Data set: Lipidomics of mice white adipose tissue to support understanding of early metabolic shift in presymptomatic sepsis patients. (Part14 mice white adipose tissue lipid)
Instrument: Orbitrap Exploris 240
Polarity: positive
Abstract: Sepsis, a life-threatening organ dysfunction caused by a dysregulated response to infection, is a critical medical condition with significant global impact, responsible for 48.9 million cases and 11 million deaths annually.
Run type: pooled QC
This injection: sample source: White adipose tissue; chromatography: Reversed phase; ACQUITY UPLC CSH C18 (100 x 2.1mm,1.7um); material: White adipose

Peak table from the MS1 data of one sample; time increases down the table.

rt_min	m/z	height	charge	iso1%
10.82	613.481	2.5e6	1	45
10.82	1229.987	7.5e5	1	111
10.83	629.454	9.7e5	-	-
10.83	769.455	7.2e5	-	-
10.83	591.498	7.0e5	-	-
10.84	701.466	1.7e6	-	-
10.84	876.266	7.2e5	-	-
10.85	720.590	7.1e6	1	53
10.85	824.616	5.5e5	1	52
10.86	1041.329	1.5e6	-	-
10.86	912.216	1.4e6	1	88
10.86	678.548	1.1e6	-	-
10.86	635.488	6.7e5	-	-
10.86	894.189	5.9e5	-	-
10.88	337.274	5.0e6	1	25
10.88	599.503	4.6e6	1	38
10.88	776.607	1.4e6	-	-
10.88	838.624	6.6e5	-	-
10.88	707.482	6.4e5	-	-
10.89	660.556	4.2e6	1	50
10.89	690.603	2.6e6	1	51
10.89	817.193	1.5e6	1	74
10.90	862.252	1.8e6	1	86
10.90	648.555	1.1e6	-	-
10.91	776.235	8.0e5	-	-
10.91	554.176	6.0e5	-	-
10.91	840.217	5.8e5	-	-
10.92	836.616	3.1e6	1	53
10.92	910.218	2.0e6	1	84
10.92	794.607	1.9e6	1	53
10.92	798.601	9.3e5	1	60
10.92	702.469	8.0e5	-	-
10.92	747.563	6.0e5	-	-
10.93	1104.171	2.4e6	1	98
10.93	1161.233	1.4e6	1	93
10.94	1104.264	1.8e6	-	-
10.94	1160.232	1.1e6	-	-
10.94	766.536	9.2e5	1	51
10.94	1132.202	5.9e5	1	103
10.94	770.568	5.7e5	-	-
10.95	642.506	1.5e6	1	25
10.95	777.234	7.0e5	-	-
10.95	300.145	6.5e5	-	-
10.97	1100.266	4.7e6	1	101
10.97	777.563	2.0e6	1	35
10.99	878.245	3.9e6	1	83
11.01	776.559	4.3e6	-	-
11.01	630.510	1.6e6	1	40
11.03	651.439	6.6e5	-	-
11.09	996.237	5.9e5	-	-
11.09	778.247	5.7e5	-	-
11.10	774.253	4.5e6	1	72
11.10	670.188	4.0e6	1	67
11.12	673.186	9.7e5	1	44
11.13	968.206	4.3e6	1	91
11.14	1024.268	6.2e5	1	89
11.16	1072.235	2.8e6	1	100
11.17	746.605	2.8e6	1	49
11.17	1086.250	1.3e6	1	99
11.17	1105.264	7.9e5	-	-
11.21	800.617	1.8e6	1	49
11.24	824.616	7.4e5	1	53
11.25	1151.305	7.7e5	-	-
11.27	1148.306	1.1e6	1	107
11.28	1150.305	1.3e6	-	-
11.29	651.439	1.3e6	1	49
11.29	1223.325	1.1e6	1	106
11.30	630.510	2.4e6	1	43
11.30	635.465	1.3e6	1	44
11.32	1222.325	9.1e5	-	-
11.35	850.251	1.3e6	-	-
11.35	852.251	9.7e5	-	-
11.37	857.148	1.5e6	1	53
11.39	862.251	3.4e6	1	80
11.39	819.193	1.6e6	1	58
11.40	817.193	2.2e6	-	-
11.40	818.194	1.9e6	-	-
11.40	876.267	7.3e5	1	81
11.41	855.149	2.1e6	1	77
11.44	596.525	1.2e6	1	36
11.47	1060.255	1.7e6	-	-
11.47	1062.256	6.2e5	1	44
11.51	1058.256	1.8e6	1	91
11.51	1061.255	1.2e6	-	-
11.51	754.575	6.0e5	1	48
11.53	796.622	8.3e5	-	-
11.56	744.553	6.3e5	-	-
11.57	984.237	4.9e6	1	93
11.57	658.541	1.8e6	1	44
11.57	663.496	8.9e5	1	41
11.57	989.235	6.4e5	1	41
11.57	679.470	6.0e5	-	-
11.59	1013.267	6.8e5	1	73
11.59	1012.266	6.4e5	-	-
11.60	988.235	1.4e6	-	-
11.63	774.253	4.1e6	1	73
11.66	676.552	1.1e6	-	-
11.66	665.512	1.0e6	1	43
11.66	681.482	6.4e5	1	43
11.66	724.525	5.8e5	1	43
11.68	702.543	7.2e6	1	44
11.68	1104.174	7.3e5	1	104
11.69	800.617	4.6e6	1	45
11.69	1100.266	3.2e6	1	96
11.69	660.557	2.6e6	1	48
11.69	1106.170	8.2e5	1	68
11.69	1150.305	5.9e5	-	-
11.69	677.556	5.6e5	1	25
11.70	760.585	2.7e6	1	47
11.70	786.601	2.0e6	1	47
11.70	1075.232	1.3e6	1	50
11.70	688.588	7.4e5	1	46
11.70	732.614	6.7e5	1	50
11.70	810.601	6.5e5	1	53
11.70	704.584	6.2e5	1	45
11.70	732.553	5.5e5	1	48
11.71	1148.307	5.4e5	-	-
11.72	1086.249	9.2e5	1	95
11.74	1072.235	2.2e6	1	96
11.74	770.569	1.1e6	1	52
11.77	1088.249	8.2e5	1	65
11.82	622.541	1.4e6	1	46
11.83	627.496	6.5e5	1	55
11.86	684.557	1.3e6	1	48
11.86	960.361	6.1e5	1	89
11.88	689.512	7.1e5	1	45
11.89	1134.256	1.5e6	1	108
11.90	838.632	1.9e6	1	52
11.92	1190.316	8.2e5	1	118
11.92	774.540	5.8e5	1	47
11.94	1076.273	7.9e5	1	103
11.94	1132.331	6.8e5	1	103
12.01	759.638	3.7e6	1	48
12.01	788.269	2.6e6	1	73
12.01	785.653	9.5e5	1	51
12.01	772.621	6.3e5	1	54
12.02	728.230	1.4e6	3	71
12.02	729.230	9.3e5	-	-
12.03	730.228	7.2e5	1	47
12.03	778.576	6.7e5	-	-
12.05	951.200	6.8e5	-	-
12.06	990.188	7.4e5	-	-
12.07	1005.167	2.2e6	1	92
12.07	1040.297	2.0e6	1	92
12.07	613.481	1.4e6	1	52
12.07	991.183	8.9e5	1	60
12.09	1026.282	2.4e6	1	90
12.09	608.525	1.9e6	1	42
12.09	629.454	8.0e5	1	45
12.09	950.201	7.8e5	-	-
12.10	664.588	9.6e5	-	-
12.11	636.557	1.3e6	1	41
12.11	936.270	9.3e5	1	87
12.11	1010.250	6.1e5	1	98
12.12	949.200	7.6e5	-	-
12.13	1009.165	9.2e5	-	-
12.13	964.301	6.1e5	1	92
12.14	762.601	6.8e6	1	45
12.18	1010.166	6.2e5	-	-
12.19	1049.203	1.8e6	-	-
12.21	1086.249	8.8e5	1	100
12.21	1148.309	5.6e5	1	109
12.22	1100.266	3.4e6	1	103
12.22	1073.236	1.9e6	1	90
12.22	1011.167	5.5e5	1	66
12.23	1050.205	8.1e5	1	37
12.25	1072.234	1.9e6	-	-
12.25	1075.232	1.1e6	1	56
12.25	1162.285	7.6e5	1	108
12.26	1134.254	3.7e6	1	95
12.26	740.266	2.7e6	1	72
12.26	1194.314	6.6e5	-	-
12.27	610.221	2.6e6	1	58
12.27	1190.316	1.4e6	1	101
12.28	1164.284	8.1e5	-	-
12.31	1192.316	1.5e6	1	69
12.38	834.260	1.2e6	1	78
12.40	702.568	1.5e6	1	51
12.40	758.631	6.5e5	-	-
12.40	730.600	6.4e5	1	54
12.41	707.523	9.1e5	-	-
12.42	694.598	6.7e5	1	57
12.42	750.661	6.4e5	-	-
12.44	590.484	1.4e6	1	25
12.44	723.496	7.6e5	-	-
12.45	1010.326	1.1e6	1	93
12.46	728.558	1.5e6	-	-
12.47	811.669	5.0e6	1	54
12.47	584.525	4.0e6	1	37
12.47	589.480	3.4e6	-	-
12.47	612.557	5.5e5	-	-
12.48	605.454	2.0e6	1	39
12.48	203.086	1.2e6	-	-
12.49	668.263	6.6e6	1	58
12.49	939.285	2.1e6	1	85
12.49	953.360	6.6e5	1	60
12.49	639.496	6.5e5	-	-
12.50	948.361	6.9e6	1	84
12.50	938.285	1.9e6	-	-
12.50	893.207	1.6e6	-	-
12.50	356.070	6.7e5	-	-
12.51	934.346	3.1e6	-	-
12.51	816.215	1.8e6	-	-
12.51	634.541	1.3e6	1	50
12.51	919.310	1.2e6	-	-
12.51	811.600	8.8e5	-	-
12.51	1086.248	8.7e5	1	81
12.51	818.213	8.0e5	1	56
12.51	1028.177	6.6e5	1	83
12.51	967.310	5.7e5	-	-
12.52	935.347	3.1e6	-	-
12.52	951.359	3.0e6	-	-
12.52	299.062	1.6e6	-	-
12.52	268.978	1.1e6	-	-
12.52	224.128	9.2e5	-	-
12.52	729.563	7.0e5	-	-
12.52	308.026	5.9e5	-	-
12.52	938.342	5.6e5	1	57
12.53	359.028	1.4e6	1	28
12.53	933.324	1.4e6	-	-
12.53	894.207	1.3e6	1	57
12.53	872.570	5.5e5	-	-
12.54	817.213	1.6e6	-	-
12.54	1072.235	1.4e6	1	101
12.54	445.120	7.7e5	1	39
12.54	285.010	7.1e5	-	-
12.54	916.230	7.0e5	-	-
12.54	672.260	5.7e5	-	-
12.55	202.078	4.3e6	1	13
12.55	1100.266	3.5e6	1	103
12.55	936.345	2.3e6	1	57
12.55	785.654	1.9e6	1	51
12.55	355.070	1.9e6	-	-
12.55	810.597	1.7e6	-	-
12.55	893.447	7.3e5	-	-
12.55	776.232	6.4e5	-	-
12.55	907.314	6.4e5	1	48
12.55	906.314	6.0e5	-	-
12.55	429.089	5.7e5	-	-
12.57	815.213	2.2e6	-	-
12.57	952.360	1.3e6	-	-
12.58	892.206	1.7e6	-	-
12.58	1105.266	6.0e5	1	58
12.63	968.302	1.4e6	1	52
12.64	964.301	5.1e6	1	91
12.64	936.271	1.3e6	1	70
12.66	967.300	2.8e6	-	-
12.69	686.572	9.2e5	-	-
12.69	658.534	6.6e5	-	-
12.70	677.454	2.7e6	1	50
12.71	661.481	2.9e6	1	51
12.71	698.572	6.2e5	1	57
12.72	656.525	5.7e6	1	46
12.72	684.556	1.3e6	1	50
12.72	661.558	1.0e6	-	-
12.72	1018.266	6.1e5	-	-
12.73	1016.266	2.8e6	-	-
12.73	797.588	9.7e5	-	-
12.73	1046.295	9.7e5	-	-
12.75	1026.283	4.4e6	1	98
12.75	990.186	9.5e5	-	-
12.75	991.239	5.5e5	-	-
12.76	665.511	9.2e5	1	55
12.76	681.485	8.1e5	1	39
12.77	741.195	6.3e6	1	72
12.77	615.496	5.5e6	-	-
12.77	660.556	2.0e6	-	-
12.77	1017.266	1.2e6	-	-
12.77	638.572	9.1e5	-	-
12.77	1011.252	8.3e5	-	-
12.78	796.585	1.7e6	-	-
12.78	1010.252	7.6e5	-	-
12.79	818.279	6.1e6	1	77
12.80	616.499	2.4e6	1	23
12.80	593.514	6.0e5	-	-
12.82	631.470	3.2e6	1	40
12.84	594.510	6.9e5	1	40
12.84	652.588	6.6e5	1	47
12.90	668.263	1.2e6	1	65
12.90	566.551	6.3e5	-	-
13.00	1005.167	2.6e6	1	90
13.00	990.190	1.8e6	-	-
13.00	989.187	1.3e6	-	-
13.02	1015.267	4.9e6	1	61
13.02	1029.283	2.2e6	-	-
13.02	991.185	2.0e6	1	64
13.03	676.552	1.3e6	1	42
13.03	877.161	1.0e6	-	-
13.03	1009.165	1.0e6	1	47
13.03	1010.252	7.7e5	-	-
13.03	1010.326	7.6e5	1	84
13.03	1065.134	6.6e5	1	96
13.04	1027.284	3.9e6	-	-
13.04	1051.152	6.0e5	1	63
13.06	1072.234	2.5e6	1	94
13.06	708.513	8.8e5	-	-
13.06	1031.280	6.2e5	1	40
13.07	969.209	3.4e6	1	61
13.07	968.210	3.3e6	-	-
13.07	967.211	3.0e6	-	-
13.07	1086.249	1.5e6	1	107
13.07	686.573	1.4e6	1	45
13.07	1028.181	8.4e5	1	85
13.07	1160.231	8.2e5	1	96
13.07	785.653	7.6e5	1	64
13.08	909.240	6.3e6	1	81
13.08	1104.265	2.7e6	1	55
13.08	1050.206	1.4e6	1	28
13.08	1104.171	1.1e6	1	104
13.08	878.161	9.9e5	-	-
13.08	879.160	9.6e5	1	51
13.08	1027.182	6.2e5	-	-
13.09	908.239	6.5e6	-	-
13.09	652.588	6.3e6	1	54
13.09	745.455	8.3e5	-	-
13.09	1042.226	5.7e5	1	105
13.10	639.576	6.0e6	1	25
13.10	1118.225	1.6e6	1	92
13.10	1163.293	1.4e6	1	86
13.10	1148.307	1.1e6	1	89
13.10	654.548	8.6e5	-	-
13.10	1166.285	6.6e5	-	-
13.11	337.274	7.0e6	1	25
13.11	593.514	6.4e6	1	54
13.11	634.541	2.5e6	1	46
13.11	677.466	2.2e6	1	41
13.11	666.604	1.2e6	1	39
13.11	683.483	8.3e5	1	47
13.11	611.479	6.9e5	-	-
13.12	1190.315	4.8e6	1	106
13.12	664.551	4.5e6	1	44
13.12	834.257	3.7e6	1	81
13.12	1254.189	3.1e6	1	108
13.12	682.541	2.8e6	1	47
13.12	720.613	1.1e6	-	-
13.12	263.237	1.1e6	-	-
13.12	1176.291	9.6e5	1	90
13.12	1140.253	9.5e5	-	-
13.12	1062.255	9.3e5	1	63
13.12	968.312	8.2e5	-	-
13.12	967.315	7.8e5	-	-
13.12	1117.227	7.7e5	-	-
13.12	779.576	7.0e5	-	-
13.12	1279.388	6.6e5	-	-
13.12	1175.282	5.5e5	-	-
13.13	670.176	6.2e6	1	42
13.13	651.145	4.4e6	1	63
13.13	1058.256	3.1e6	-	-
13.13	1310.251	2.4e6	1	102
13.13	690.568	2.2e6	-	-
13.13	680.481	1.7e6	1	56
13.13	952.263	1.3e6	1	93
13.13	1223.327	1.3e6	1	118
13.13	664.457	1.2e6	1	27
13.13	802.284	1.1e6	-	-
13.13	871.312	1.1e6	1	70
13.13	1222.327	1.0e6	-	-
13.13	1054.354	8.2e5	-	-
13.13	718.598	8.0e5	1	51
13.13	1003.288	7.8e5	-	-
13.13	801.271	7.2e5	-	-
13.13	662.572	6.4e5	-	-
13.13	722.528	5.7e5	-	-
13.15	1199.218	2.9e6	-	-
13.17	1099.321	6.4e6	-	-
13.17	429.088	3.8e6	-	-
13.17	268.082	3.5e6	-	-
13.17	268.581	2.6e6	2	55
13.19	285.010	6.9e6	-	-
13.19	1073.505	6.1e6	-	-
13.19	1074.110	5.5e6	-	-
13.19	308.026	4.4e6	-	-
13.19	1057.288	4.0e6	-	-
13.19	1098.321	3.3e6	-	-
13.19	1124.320	3.1e6	-	-
13.19	445.120	3.1e6	-	-
13.19	281.051	2.8e6	-	-
13.19	225.043	2.6e6	-	-
13.19	268.322	2.4e6	2	55
13.19	268.830	2.2e6	-	-
13.19	301.059	2.2e6	-	-
13.19	268.572	2.1e6	-	-
13.19	840.648	2.1e6	-	-
13.19	227.451	1.9e6	-	-
13.20	371.101	4.5e6	1	37
13.20	268.332	3.2e6	-	-
13.20	415.037	2.1e6	-	-
13.20	877.160	1.9e6	-	-
13.20	266.999	1.8e6	-	-
13.21	300.061	2.2e6	-	-
13.22	662.572	5.8e6	1	42
13.22	1012.266	5.6e6	-	-
13.22	1015.267	2.7e6	-	-
13.22	814.633	2.6e6	-	-
13.22	1088.324	2.0e6	-	-
13.22	1010.251	2.0e6	-	-
13.22	991.235	1.7e6	-	-
13.22	360.363	1.5e6	-	-
13.23	1028.282	3.0e6	-	-
13.24	876.303	4.0e6	-	-
